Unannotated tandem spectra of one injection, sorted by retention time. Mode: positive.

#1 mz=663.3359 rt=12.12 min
120.135 | 8
206.142 | 8
329.086 | 8
358.880 | 8
381.904 | 11
439.200 | 11
481.104 | 9
495.264 | 100
543.379 | 15
551.328 | 45
607.382 | 8

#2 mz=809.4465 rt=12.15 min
270.984 | 15
273.179 | 8
299.195 | 9
329.028 | 8
555.219 | 100
556.221 | 4
581.234 | 54
809.441 | 77

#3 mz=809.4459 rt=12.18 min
270.985 | 16
273.179 | 6
299.195 | 7
329.027 | 9
555.218 | 100
556.220 | 5
581.234 | 60
809.440 | 70

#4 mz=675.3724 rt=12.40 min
75.041 | 5
79.115 | 2
131.839 | 3
147.962 | 2
153.053 | 2
277.055 | 2
322.366 | 3
370.124 | 2
392.924 | 3
435.282 | 23
523.469 | 5
545.448 | 3
675.365 | 100

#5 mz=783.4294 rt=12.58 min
227.200 | 6
270.985 | 10
273.179 | 10
329.027 | 6
555.219 | 100
783.427 | 41

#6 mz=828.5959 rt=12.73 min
53.924 | 2
92.065 | 6
97.076 | 2
128.889 | 3
134.056 | 3
164.899 | 3
168.811 | 3
255.838 | 3
311.331 | 3
323.055 | 3
342.261 | 3
370.236 | 3
400.315 | 17
483.083 | 3
494.307 | 4
563.096 | 3
669.901 | 3
828.592 | 100

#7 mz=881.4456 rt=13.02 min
67.024 | 5
270.985 | 24
288.995 | 5
321.179 | 13
323.194 | 13
329.026 | 18
603.218 | 100
604.220 | 9
605.234 | 75
606.237 | 9
881.442 | 76

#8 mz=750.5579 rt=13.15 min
85.101 | 4
327.077 | 22
453.217 | 68
579.357 | 100
705.498 | 53

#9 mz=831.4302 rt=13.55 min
270.985 | 20
273.180 | 8
288.995 | 4
321.179 | 12
329.027 | 12
555.219 | 100
556.221 | 5
603.219 | 53
831.427 | 70

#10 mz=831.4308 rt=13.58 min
270.985 | 22
273.179 | 8
288.995 | 5
321.179 | 11
329.027 | 10
555.219 | 100
556.223 | 17
603.219 | 60
604.222 | 12
831.427 | 73

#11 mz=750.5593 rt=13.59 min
71.084 | 6
85.099 | 5
327.077 | 19
453.218 | 61
579.358 | 100
705.499 | 68

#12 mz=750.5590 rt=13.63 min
71.084 | 7
85.100 | 6
327.077 | 28
453.218 | 78
579.358 | 100
705.499 | 51

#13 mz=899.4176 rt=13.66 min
69.893 | 5
119.027 | 6
121.038 | 6
153.837 | 6
212.075 | 5
270.985 | 9
359.934 | 6
368.144 | 6
376.859 | 6
379.411 | 6
499.005 | 6
555.219 | 61
571.190 | 6
603.220 | 47
637.418 | 5
639.090 | 6
818.000 | 6
831.429 | 100

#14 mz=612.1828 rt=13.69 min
91.057 | 43
167.055 | 28
221.084 | 12
239.094 | 53
240.095 | 15
241.092 | 21
283.263 | 11
285.009 | 25
287.008 | 19
299.061 | 39
300.061 | 16
301.059 | 33
303.020 | 12
355.069 | 58
356.070 | 38
357.067 | 100
375.077 | 15
420.992 | 19

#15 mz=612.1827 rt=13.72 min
91.057 | 41
167.055 | 28
221.083 | 11
239.094 | 49
240.095 | 18
241.091 | 24
283.262 | 11
285.009 | 22
287.009 | 15
299.061 | 35
300.061 | 17
301.059 | 31
303.019 | 12
355.069 | 62
356.069 | 40
357.067 | 100
375.078 | 15
420.992 | 19

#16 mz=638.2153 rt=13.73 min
76.896 | 5
80.106 | 5
148.003 | 7
152.024 | 4
191.791 | 5
196.094 | 5
217.157 | 5
255.231 | 14
268.240 | 4
279.203 | 5
281.247 | 6
282.135 | 5
283.262 | 100
284.265 | 18
309.279 | 24
310.282 | 14
311.294 | 72
335.316 | 5

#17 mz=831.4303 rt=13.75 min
270.985 | 23
273.179 | 11
288.995 | 4
321.179 | 12
329.027 | 15
555.219 | 100
556.224 | 13
603.219 | 64
604.221 | 12
831.426 | 59

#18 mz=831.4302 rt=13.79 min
270.986 | 25
273.179 | 11
288.996 | 5
321.179 | 13
329.026 | 13
555.219 | 100
556.222 | 16
603.219 | 66
604.222 | 11
831.427 | 63

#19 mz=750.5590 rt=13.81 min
71.084 | 6
85.100 | 5
327.077 | 20
453.218 | 64
579.358 | 100
705.499 | 59

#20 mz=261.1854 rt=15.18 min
54.053 | 2
75.080 | 2
109.074 | 2
149.059 | 2
173.096 | 2
183.057 | 2
203.106 | 2
205.122 | 4
215.104 | 3
215.142 | 3
219.136 | 2
223.768 | 2
243.100 | 3
243.136 | 6
261.184 | 100

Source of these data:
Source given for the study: environmental samples
Mass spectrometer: LTQ Orbitrap Elite
Run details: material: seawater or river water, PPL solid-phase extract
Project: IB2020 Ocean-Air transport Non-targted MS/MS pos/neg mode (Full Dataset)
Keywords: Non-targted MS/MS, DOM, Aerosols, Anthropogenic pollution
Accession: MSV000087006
